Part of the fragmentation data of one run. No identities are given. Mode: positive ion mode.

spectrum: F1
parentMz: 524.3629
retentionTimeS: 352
MZ: [115.1105, 123.1120, 145.0977, 163.0742, 168.1043, 173.1495, 214.1562, 225.1174, 261.1540, 307.1451, 377.2220, 481.3535, 509.4050, 521.2961, 521.3879, 522.3846, 522.5983, 524.3616]
abundance: [2, 1, 1, 1, 2, 2, 1, 2, 1, 1, 1, 2, 1, 1, 2, 1, 10, 100]

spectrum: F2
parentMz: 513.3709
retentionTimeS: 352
MZ: [81.0257, 115.1093, 117.0886, 173.1515, 175.1314, 185.1316, 214.1548, 231.1989, 232.1979, 243.1744, 272.1939, 309.2131, 311.2169, 427.3038, 429.3012, 485.3671, 487.3234, 511.3476]
abundance: [40, 100, 28, 72, 16, 60, 50, 33, 15, 23, 11, 11, 12, 12, 12, 18, 21, 11]

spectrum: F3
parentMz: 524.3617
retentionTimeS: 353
MZ: [115.0902, 214.1528, 247.1229, 272.1983, 324.2665, 337.1074, 463.2831, 486.2780, 487.9721, 509.4337, 513.3647, 515.5929, 516.0461, 521.3784, 522.0987, 522.4396, 522.5972, 524.3593]
abundance: [1, 1, 1, 1, 1, 1, 1, 1, 1, 1, 1, 1, 1, 1, 1, 1, 8, 100]

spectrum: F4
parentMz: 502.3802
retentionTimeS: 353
MZ: [77.0576, 99.0773, 101.0941, 115.1079, 117.0877, 173.1531, 175.1275, 233.1421, 233.1744, 234.1929, 439.3544, 440.3607, 445.2010, 461.3480, 479.3463, 499.3501, 499.4019, 500.3961]
abundance: [8, 11, 14, 31, 100, 30, 20, 8, 32, 8, 24, 12, 7, 17, 22, 13, 20, 12]

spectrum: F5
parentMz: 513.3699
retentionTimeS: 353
MZ: [81.0260, 99.0360, 115.1088, 117.0857, 173.1523, 174.1546, 175.1359, 185.1348, 214.1544, 231.1940, 233.1697, 271.1958, 272.1964, 369.2673, 427.2920, 503.3518, 511.2702, 513.3757]
abundance: [75, 12, 66, 22, 100, 25, 12, 61, 30, 22, 25, 12, 30, 22, 13, 10, 20, 20]

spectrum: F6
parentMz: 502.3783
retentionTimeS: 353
MZ: [97.0974, 101.0938, 108.0878, 115.0751, 115.1077, 117.0879, 173.1494, 175.1290, 176.1356, 233.1792, 291.2185, 427.3479, 439.3481, 461.3436, 462.3475, 469.3471, 479.3452, 499.3841]
abundance: [12, 16, 15, 32, 26, 100, 20, 31, 13, 23, 20, 15, 14, 17, 21, 12, 30, 24]

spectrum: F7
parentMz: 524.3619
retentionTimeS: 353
MZ: [115.1112, 117.0969, 119.0826, 173.1504, 287.2305, 337.2384, 365.1920, 378.2758, 383.3147, 405.2405, 406.3326, 441.2430, 509.4095, 521.3788, 522.4216, 522.5034, 522.5988, 524.3610]
abundance: [3, 1, 1, 3, 2, 1, 1, 1, 4, 1, 1, 1, 1, 3, 3, 1, 13, 100]

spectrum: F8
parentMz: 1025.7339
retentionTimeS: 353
MZ: [110.0730, 376.9745, 493.1221, 502.2378, 504.3275, 543.2243, 552.0862, 585.2801, 602.4137, 724.1929, 855.6401, 912.5679, 970.1749, 1021.7979, 1022.7924, 1023.6782, 1023.8643, 1025.7296]
abundance: [2, 1, 1, 1, 1, 1, 1, 1, 1, 1, 1, 1, 1, 2, 1, 2, 1, 100]

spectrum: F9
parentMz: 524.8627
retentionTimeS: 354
MZ: [165.0877, 213.2067, 245.1811, 363.0052, 366.1270, 383.3167, 406.1934, 439.3535, 444.9529, 463.2787, 487.3164, 502.6092, 505.4258, 511.6192, 522.3708, 522.5963, 523.3591, 524.8607]
abundance: [4, 4, 3, 3, 4, 12, 4, 4, 4, 4, 4, 4, 4, 3, 8, 37, 9, 100]

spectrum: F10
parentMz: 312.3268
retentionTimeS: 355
MZ: [85.0922, 97.0599, 149.0561, 161.0886, 182.1188, 223.0851, 237.1124, 238.1152, 252.1172, 257.1482, 265.1983, 267.1535, 290.9948, 293.2426, 296.2449, 312.3269]
abundance: [5, 5, 22, 7, 5, 4, 4, 5, 6, 5, 4, 4, 5, 4, 5, 100]

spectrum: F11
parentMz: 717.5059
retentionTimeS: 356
MZ: [81.0278, 99.0753, 117.0878, 157.0999, 175.1293, 186.1217, 206.1374, 214.1353, 215.1488, 244.1623, 325.1989, 371.2372, 389.2423, 447.2860, 505.3391, 563.3763, 679.4622, 715.5004]
abundance: [16, 19, 41, 20, 22, 100, 17, 17, 35, 38, 17, 16, 22, 28, 46, 26, 33, 20]

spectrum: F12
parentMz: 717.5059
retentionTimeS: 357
MZ: [81.0261, 99.0768, 115.0714, 117.0877, 157.1023, 175.1309, 186.1235, 206.1352, 215.1448, 233.1693, 243.1569, 244.1658, 302.2100, 389.2487, 447.2922, 563.3813, 621.4153, 715.5312]
abundance: [23, 16, 17, 44, 29, 23, 100, 19, 87, 16, 19, 38, 28, 19, 38, 21, 22, 17]

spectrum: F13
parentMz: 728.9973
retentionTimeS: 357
MZ: [115.0724, 117.0857, 157.1023, 186.1198, 215.1475, 233.1801, 244.1670, 337.1099, 365.1431, 481.3049, 679.4568, 725.5541, 726.0205, 726.1956, 726.4875, 726.5184, 727.4854, 728.9984]
abundance: [4, 6, 3, 3, 4, 2, 3, 4, 2, 2, 6, 3, 4, 3, 3, 5, 21, 100]

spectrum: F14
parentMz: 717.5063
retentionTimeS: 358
MZ: [99.0764, 115.0702, 117.0885, 175.1306, 185.1150, 186.1234, 214.1343, 215.1432, 243.1543, 244.1633, 273.1879, 302.2080, 331.2264, 389.2585, 447.2943, 505.3320, 563.3702, 715.5215]
abundance: [35, 62, 68, 56, 54, 80, 34, 100, 31, 77, 75, 38, 47, 46, 81, 45, 29, 37]

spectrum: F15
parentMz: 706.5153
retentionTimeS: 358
MZ: [87.0388, 99.0758, 101.0911, 108.0810, 115.0708, 117.0890, 137.1061, 157.1199, 166.1265, 175.1304, 195.1482, 204.1578, 233.1738, 262.1975, 291.2185, 365.1374, 703.5264, 704.5317]
abundance: [21, 17, 20, 59, 45, 50, 55, 16, 25, 80, 44, 27, 100, 22, 48, 26, 29, 19]

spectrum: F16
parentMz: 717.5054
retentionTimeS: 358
MZ: [115.0700, 117.0881, 175.1304, 185.1142, 186.1225, 206.1391, 214.1362, 215.1434, 233.1738, 243.1575, 244.1653, 273.1864, 291.2155, 302.2087, 389.2547, 447.3069, 505.3309, 715.5220]
abundance: [39, 51, 80, 62, 100, 27, 43, 82, 52, 43, 48, 82, 27, 49, 27, 31, 47, 47]

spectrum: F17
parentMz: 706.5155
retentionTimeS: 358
MZ: [87.0395, 108.0822, 115.0728, 117.0872, 137.1060, 157.1168, 166.1269, 175.1320, 176.1362, 195.1467, 204.1536, 233.1736, 262.1956, 291.2194, 349.2592, 365.1353, 703.5261, 704.5280]
abundance: [33, 57, 24, 87, 42, 21, 45, 79, 25, 25, 34, 100, 32, 24, 19, 57, 37, 33]

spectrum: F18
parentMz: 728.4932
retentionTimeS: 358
MZ: [115.0718, 117.0898, 137.1030, 157.1197, 175.1311, 186.1201, 195.8062, 291.7147, 337.1083, 423.3444, 599.4142, 679.4600, 680.9059, 701.4499, 725.5098, 725.8030, 726.5245, 728.4976]
abundance: [2, 3, 5, 3, 3, 4, 3, 2, 3, 3, 2, 2, 2, 2, 3, 2, 4, 100]

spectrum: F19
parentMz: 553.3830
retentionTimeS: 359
MZ: [137.1304, 143.1110, 173.1571, 295.2304, 299.0664, 311.2646, 338.1063, 434.2508, 460.9730, 461.4363, 471.3765, 542.3932, 550.6234, 551.2524, 551.3310, 551.3531, 551.3970, 553.3826]
abundance: [2, 1, 2, 2, 1, 1, 1, 1, 1, 1, 3, 1, 1, 1, 2, 2, 3, 100]

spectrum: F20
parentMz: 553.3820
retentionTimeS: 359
MZ: [173.1550, 177.0866, 185.1327, 207.1326, 272.6968, 307.2815, 337.1298, 369.2683, 373.3561, 464.3864, 471.3618, 472.3739, 550.4359, 550.6258, 551.4005, 551.6363, 551.8342, 553.3809]
abundance: [1, 1, 2, 1, 1, 1, 1, 1, 1, 1, 2, 1, 1, 1, 1, 1, 1, 100]

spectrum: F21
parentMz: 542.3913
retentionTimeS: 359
MZ: [81.0271, 115.0750, 115.1086, 117.0869, 173.1534, 174.1490, 185.1324, 214.1560, 231.1976, 233.1598, 233.1933, 243.1652, 255.1595, 282.2804, 284.2865, 289.2350, 300.3127, 349.2600]
abundance: [76, 13, 87, 62, 100, 16, 51, 83, 32, 13, 13, 13, 14, 13, 12, 18, 27, 17]

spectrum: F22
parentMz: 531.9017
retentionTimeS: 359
MZ: [99.0761, 115.0859, 115.1085, 117.0879, 137.1035, 173.1507, 175.1318, 175.1581, 231.1931, 233.1692, 234.1733, 291.2209, 299.3017, 363.1681, 367.2469, 433.1332, 510.0268, 512.2892]
abundance: [16, 9, 59, 100, 10, 37, 91, 10, 11, 31, 11, 25, 10, 12, 9, 9, 9, 9]

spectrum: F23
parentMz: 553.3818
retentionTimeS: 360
MZ: [81.0254, 115.1080, 173.1488, 214.1566, 244.1714, 249.2115, 277.1317, 296.2217, 338.1080, 350.1892, 471.3748, 542.3660, 550.9014, 551.2936, 551.3806, 553.3840]
abundance: [1, 2, 1, 1, 1, 1, 1, 1, 1, 1, 1, 1, 1, 1, 1, 100]

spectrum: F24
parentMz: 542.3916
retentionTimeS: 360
MZ: [81.0264, 99.0770, 115.1078, 117.0847, 173.1524, 174.1552, 175.1324, 185.1329, 214.1575, 231.1924, 233.1760, 243.1771, 283.2827, 284.2882, 301.3092, 387.2736, 429.2753, 539.4406]
abundance: [49, 10, 84, 11, 100, 17, 24, 31, 42, 18, 22, 9, 30, 12, 12, 9, 18, 9]

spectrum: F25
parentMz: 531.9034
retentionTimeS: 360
MZ: [99.0767, 101.0887, 115.1078, 116.1119, 117.0868, 145.1221, 173.1538, 174.1563, 175.1319, 176.1328, 233.1756, 282.2838, 291.2216, 299.3127, 349.2603, 480.2955, 512.0248, 529.2874]
abundance: [13, 9, 40, 9, 100, 5, 28, 8, 72, 10, 33, 6, 11, 11, 12, 6, 5, 6]

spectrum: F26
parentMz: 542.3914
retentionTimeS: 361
MZ: [81.0255, 115.1101, 117.0885, 159.1364, 173.1525, 185.1337, 193.1450, 214.1561, 231.1929, 233.1695, 243.1787, 249.2027, 272.1960, 283.2809, 289.2383, 427.3008, 539.4330, 540.5490]
abundance: [79, 67, 39, 13, 100, 63, 11, 69, 21, 18, 20, 13, 18, 17, 27, 16, 14, 12]

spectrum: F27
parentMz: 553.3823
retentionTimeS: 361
MZ: [81.0255, 99.0548, 123.0752, 133.0713, 167.1847, 171.1172, 173.1513, 214.1580, 243.1783, 301.7152, 471.3700, 472.3894, 546.2487, 550.6304, 551.2392, 551.3854, 551.6317, 553.3821]
abundance: [1, 1, 1, 1, 1, 1, 1, 1, 1, 1, 1, 1, 1, 1, 1, 1, 1, 100]

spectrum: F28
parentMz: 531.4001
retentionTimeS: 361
MZ: [89.0555, 99.0742, 115.0720, 115.1079, 117.0859, 137.0991, 141.1279, 173.1509, 174.1397, 175.1314, 176.1381, 227.2323, 233.1740, 249.1434, 291.2104, 292.2256, 349.2426, 519.3950]
abundance: [6, 16, 19, 34, 100, 6, 6, 47, 8, 67, 7, 6, 17, 6, 6, 6, 6, 7]

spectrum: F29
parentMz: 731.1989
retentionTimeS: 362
MZ: [99.0769, 117.0881, 137.1052, 166.1276, 175.1306, 195.1469, 215.1513, 233.1755, 253.8465, 273.1856, 337.1067, 360.2397, 415.1960, 727.4836, 728.5201, 728.9893, 729.5213, 729.5563]
abundance: [52, 100, 68, 27, 45, 26, 52, 35, 44, 39, 48, 33, 25, 39, 91, 40, 38, 41]

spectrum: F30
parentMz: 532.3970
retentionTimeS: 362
MZ: [115.0728, 115.1093, 117.0878, 173.1177, 173.1508, 174.1542, 175.1302, 176.1413, 195.1652, 233.1694, 281.2990, 282.2795, 299.3066, 349.2625, 381.7982, 530.2856, 530.4306, 530.5510]
abundance: [14, 26, 100, 11, 75, 12, 72, 14, 9, 44, 20, 53, 38, 12, 10, 10, 9, 11]

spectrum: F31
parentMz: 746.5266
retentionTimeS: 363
MZ: [101.0860, 117.0896, 157.1020, 186.1198, 227.1616, 302.2068, 325.1293, 331.2117, 379.7637, 447.2933, 447.3231, 505.3539, 563.3676, 680.4514, 743.5465, 744.1793, 744.5557, 744.8403]
abundance: [15, 29, 23, 14, 12, 20, 13, 13, 12, 16, 12, 15, 19, 17, 40, 12, 20, 100]

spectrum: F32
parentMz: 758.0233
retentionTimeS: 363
MZ: [108.0822, 117.0886, 157.1235, 166.0942, 177.1615, 203.1318, 209.0206, 275.0623, 283.1628, 325.1476, 365.1295, 560.0133, 754.6531, 755.4314, 755.5143, 755.5669, 756.5140, 758.0168]
abundance: [6, 18, 6, 6, 6, 6, 6, 7, 6, 6, 8, 7, 13, 8, 8, 21, 7, 100]

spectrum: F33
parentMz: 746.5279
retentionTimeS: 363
MZ: [115.0724, 117.0891, 175.1325, 185.1170, 186.1228, 214.1335, 215.1442, 233.1748, 244.1676, 273.1913, 337.1046, 445.2735, 563.3759, 679.4550, 737.5023, 744.5284, 744.8404, 746.5192]
abundance: [15, 15, 19, 15, 41, 18, 45, 18, 32, 32, 13, 12, 12, 22, 15, 15, 100, 19]

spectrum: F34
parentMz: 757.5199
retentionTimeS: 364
MZ: [99.0766, 108.0831, 117.0874, 173.0827, 175.1274, 244.1684, 261.1057, 261.1506, 290.2404, 303.8539, 337.1119, 349.2584, 365.1488, 366.1407, 399.2136, 429.1839, 755.5544, 757.5206]
abundance: [5, 3, 4, 4, 6, 3, 3, 3, 3, 3, 5, 5, 4, 3, 3, 3, 9, 100]

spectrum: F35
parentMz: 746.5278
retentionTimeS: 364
MZ: [81.0253, 101.0918, 115.0747, 117.0865, 175.1316, 186.1201, 215.1427, 233.1743, 244.1665, 273.1856, 302.2083, 302.7136, 331.2242, 389.2498, 447.2961, 563.3708, 621.4258, 744.8429]
abundance: [15, 23, 19, 84, 53, 43, 56, 18, 60, 62, 39, 16, 23, 23, 29, 24, 21, 100]

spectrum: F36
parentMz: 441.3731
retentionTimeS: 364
MZ: [95.0795, 109.0975, 139.0166, 161.1297, 163.1077, 172.1168, 205.1947, 217.1977, 223.1697, 224.1720, 233.1567, 237.1892, 255.2035, 261.1068, 297.2546, 317.2439, 396.3920, 441.3760]
abundance: [9, 10, 10, 8, 9, 10, 26, 20, 10, 10, 8, 8, 19, 10, 10, 25, 13, 100]

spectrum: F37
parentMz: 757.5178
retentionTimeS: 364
MZ: [117.0869, 175.1322, 186.1258, 233.1797, 273.1846, 337.1014, 350.2173, 389.2539, 438.7838, 615.4342, 715.2090, 719.4366, 753.6223, 754.4931, 755.0326, 755.5457, 755.6003, 757.5198]
abundance: [8, 2, 3, 2, 4, 2, 2, 2, 2, 2, 2, 2, 2, 2, 2, 4, 2, 100]

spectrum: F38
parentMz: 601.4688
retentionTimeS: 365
MZ: [97.0613, 177.1622, 185.8902, 211.0821, 245.2355, 287.2007, 423.3664, 424.3651, 425.2105, 426.3850, 453.1999, 508.4206, 509.4325, 512.6577, 598.4597, 599.2969, 599.4714, 601.4704]
abundance: [6, 6, 6, 9, 6, 6, 11, 17, 6, 7, 6, 20, 7, 6, 22, 6, 15, 100]

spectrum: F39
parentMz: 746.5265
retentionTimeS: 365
MZ: [99.0775, 101.0921, 115.0736, 117.0878, 157.1014, 175.1312, 185.1135, 186.1236, 215.1444, 233.1744, 235.1642, 244.1653, 273.1875, 447.2896, 561.3607, 563.3738, 621.4205, 744.8447]
abundance: [36, 20, 25, 52, 18, 41, 19, 77, 64, 28, 24, 60, 100, 24, 18, 22, 28, 66]

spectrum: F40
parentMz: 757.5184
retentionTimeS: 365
MZ: [117.0911, 157.1022, 172.0574, 244.1677, 273.1909, 330.2221, 337.1057, 365.1278, 369.2439, 386.0698, 447.2983, 477.9126, 505.3512, 735.4856, 736.7725, 755.0319, 755.5362, 757.5187]
abundance: [2, 1, 1, 1, 3, 1, 4, 2, 1, 1, 1, 1, 2, 1, 1, 3, 4, 100]

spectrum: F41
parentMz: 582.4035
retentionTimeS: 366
MZ: [97.0613, 115.1114, 131.0627, 159.1119, 204.9728, 243.1778, 296.2213, 299.2388, 330.2396, 355.0300, 409.2286, 423.0310, 467.4222, 494.7787, 541.2825, 560.0711, 560.5148, 582.4022]
abundance: [3, 4, 2, 3, 3, 2, 2, 2, 3, 2, 3, 2, 3, 4, 3, 3, 3, 100]

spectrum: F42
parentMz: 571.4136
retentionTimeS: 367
MZ: [81.0266, 99.0352, 101.0931, 115.1090, 117.0874, 173.1523, 174.1512, 175.1323, 185.1336, 214.1568, 231.1999, 243.1754, 329.2293, 337.1076, 348.2750, 369.2639, 485.3511, 569.4332]
abundance: [77, 18, 19, 56, 55, 54, 28, 13, 100, 42, 38, 36, 13, 17, 18, 20, 23, 20]

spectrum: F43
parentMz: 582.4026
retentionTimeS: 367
MZ: [173.1464, 244.1493, 257.0343, 274.9140, 279.1685, 301.2382, 330.7374, 371.0015, 390.2504, 409.2274, 430.2617, 453.2083, 558.0274, 560.4017, 573.1767, 579.3331, 579.4062, 582.4026]
abundance: [2, 1, 1, 1, 1, 1, 1, 1, 1, 1, 1, 1, 1, 1, 1, 1, 2, 100]

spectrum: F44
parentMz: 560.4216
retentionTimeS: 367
MZ: [99.0769, 101.0936, 115.0700, 115.1082, 117.0879, 151.0590, 157.0863, 173.1518, 175.1296, 176.1325, 198.0099, 231.1936, 233.1786, 238.1445, 291.2159, 295.2103, 349.2586, 560.4203]
abundance: [11, 14, 18, 100, 95, 11, 10, 53, 86, 14, 10, 11, 41, 12, 12, 10, 11, 16]

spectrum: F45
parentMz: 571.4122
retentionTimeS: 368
MZ: [81.0266, 101.0932, 115.1085, 117.0884, 173.1524, 174.1591, 175.1310, 185.1344, 214.1547, 215.1590, 231.1944, 243.1743, 272.1963, 371.2411, 430.2838, 445.3101, 485.3530, 569.4304]
abundance: [70, 12, 51, 25, 100, 9, 16, 45, 85, 9, 32, 17, 10, 11, 14, 9, 12, 12]

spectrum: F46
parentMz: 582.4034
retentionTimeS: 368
MZ: [115.1094, 173.0789, 173.1525, 187.1161, 207.1360, 210.0866, 214.0867, 245.1530, 272.2017, 387.2457, 525.3117, 580.3505, 580.5894, 582.4039]
abundance: [1, 1, 1, 1, 1, 1, 1, 1, 2, 1, 1, 1, 1, 100]

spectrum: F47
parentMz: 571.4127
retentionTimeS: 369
MZ: [81.0264, 99.0749, 101.0909, 115.1088, 117.0882, 173.1525, 175.1335, 185.1343, 214.1557, 231.1935, 232.1966, 233.1743, 243.1742, 272.1992, 289.2387, 371.2415, 429.2858, 569.4317]
abundance: [68, 12, 13, 87, 46, 100, 22, 63, 100, 49, 7, 18, 23, 14, 15, 8, 16, 10]

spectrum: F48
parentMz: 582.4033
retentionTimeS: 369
MZ: [173.1416, 185.1357, 214.1539, 495.2823, 500.2761, 558.0175, 562.4892, 571.4044, 579.9208, 580.4298, 582.4036]
abundance: [1, 1, 1, 1, 1, 1, 1, 1, 1, 1, 100]

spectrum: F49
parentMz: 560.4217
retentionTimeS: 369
MZ: [77.0564, 99.0740, 101.0931, 115.0729, 115.1092, 117.0880, 118.0900, 173.1524, 175.1304, 176.1371, 203.1594, 217.1038, 231.1962, 232.1879, 233.1789, 234.1834, 291.2176, 391.2196]
abundance: [8, 8, 7, 10, 64, 100, 6, 42, 52, 13, 5, 10, 13, 8, 27, 6, 20, 7]

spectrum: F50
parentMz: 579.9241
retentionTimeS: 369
MZ: [81.0258, 95.0823, 115.1078, 117.0858, 167.1320, 173.1496, 214.1449, 215.1509, 233.1733, 314.2986, 342.0691, 509.3112, 510.4921, 560.0370, 561.5135, 577.4460, 578.4172, 579.9304]
abundance: [57, 34, 100, 34, 24, 47, 23, 35, 28, 23, 23, 23, 24, 26, 26, 39, 24, 23]

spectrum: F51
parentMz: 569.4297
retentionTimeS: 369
MZ: [81.0268, 115.1084, 116.1133, 117.0865, 173.1516, 175.1304, 185.1356, 214.1546, 231.1985, 243.1763, 272.1971, 289.2391, 369.2576, 427.3457, 428.3432, 429.2892, 487.3312, 545.3627]
abundance: [79, 86, 15, 41, 100, 20, 75, 77, 21, 26, 11, 20, 11, 30, 16, 18, 20, 12]

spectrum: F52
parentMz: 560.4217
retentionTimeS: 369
MZ: [99.0765, 101.0912, 108.0835, 115.0748, 115.1076, 116.1131, 117.0874, 118.0911, 173.1147, 173.1497, 174.1564, 175.1304, 176.1366, 233.1746, 234.1773, 349.2530, 465.3429, 560.4204]
abundance: [9, 8, 5, 7, 44, 5, 100, 5, 7, 36, 6, 57, 10, 26, 5, 7, 5, 7]

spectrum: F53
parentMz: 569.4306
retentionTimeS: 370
MZ: [81.0263, 101.0896, 115.1097, 117.0870, 173.1513, 185.1336, 214.1518, 231.1963, 233.1756, 243.1762, 272.1974, 289.2388, 311.2219, 347.2868, 369.2607, 371.2426, 427.3437, 569.4359]
abundance: [68, 11, 58, 47, 72, 100, 44, 24, 13, 30, 15, 14, 11, 13, 15, 15, 15, 16]

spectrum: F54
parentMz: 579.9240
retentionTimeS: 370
MZ: [95.0788, 115.1091, 147.1164, 173.1483, 185.1336, 214.1555, 243.1735, 261.2392, 301.2170, 301.7160, 311.2571, 534.0309, 560.5004, 561.4938, 567.7174, 576.4195, 578.3575, 579.9293]
abundance: [26, 68, 26, 100, 42, 84, 36, 46, 33, 39, 27, 24, 44, 25, 26, 24, 31, 42]

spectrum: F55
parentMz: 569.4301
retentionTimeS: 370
MZ: [81.0263, 101.0913, 115.1077, 117.0895, 173.1518, 175.1291, 185.1338, 214.1555, 231.1946, 233.1688, 243.1755, 272.2016, 301.2228, 330.2329, 371.2369, 427.3403, 445.3228, 569.4363]
abundance: [38, 9, 64, 31, 100, 12, 77, 59, 24, 13, 26, 12, 9, 7, 10, 20, 9, 8]

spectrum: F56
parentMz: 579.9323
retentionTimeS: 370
MZ: [115.1077, 117.0888, 171.0940, 175.1593, 186.1224, 214.1601, 231.1958, 272.1999, 279.1548, 279.2328, 301.2267, 340.1164, 528.7953, 560.5027, 569.1080, 577.3862, 577.4735, 579.9286]
abundance: [78, 62, 42, 39, 43, 100, 89, 61, 40, 38, 44, 43, 51, 88, 49, 57, 46, 64]

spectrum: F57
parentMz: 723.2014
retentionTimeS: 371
MZ: [99.0767, 108.0817, 115.0715, 117.0872, 137.1049, 157.1189, 166.1261, 175.1315, 176.1393, 195.1448, 204.1513, 233.1763, 262.1928, 291.2182, 337.1077, 423.3712, 663.4584, 721.5524]
abundance: [29, 52, 22, 100, 37, 13, 38, 98, 17, 21, 19, 65, 17, 17, 21, 12, 15, 18]

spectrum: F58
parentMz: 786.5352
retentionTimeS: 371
MZ: [103.0731, 183.0643, 273.1885, 292.2240, 337.1062, 365.1263, 474.3809, 783.2036, 783.5336, 783.7656, 783.8696, 783.9371, 784.0391, 784.2117, 784.5425, 784.6176, 784.8717, 786.5403]
abundance: [5, 5, 7, 5, 10, 21, 6, 9, 24, 5, 19, 5, 10, 22, 16, 6, 7, 100]

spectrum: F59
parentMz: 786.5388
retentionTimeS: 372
MZ: [272.1791, 297.1915, 337.0971, 352.2587, 365.1388, 414.1437, 447.2857, 617.4706, 749.5724, 782.9236, 783.1876, 783.5516, 783.6472, 783.8729, 784.2117, 784.5179, 784.5658, 786.5399]
abundance: [4, 4, 6, 3, 6, 5, 3, 4, 4, 5, 4, 7, 5, 15, 13, 5, 5, 100]

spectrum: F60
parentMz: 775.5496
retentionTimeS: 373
MZ: [99.0748, 115.0722, 117.0844, 175.1292, 186.1210, 214.1366, 215.1443, 244.1651, 273.1870, 302.2057, 302.7065, 337.1088, 389.2516, 445.2679, 447.2922, 621.4186, 679.4629, 772.5424]
abundance: [30, 50, 65, 27, 77, 26, 84, 100, 46, 61, 50, 36, 53, 27, 42, 45, 53, 27]

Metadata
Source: Homo sapiens
MS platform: maXis
Material: skin
Clinical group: healthy
Data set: DrugMetabolism
Keywords: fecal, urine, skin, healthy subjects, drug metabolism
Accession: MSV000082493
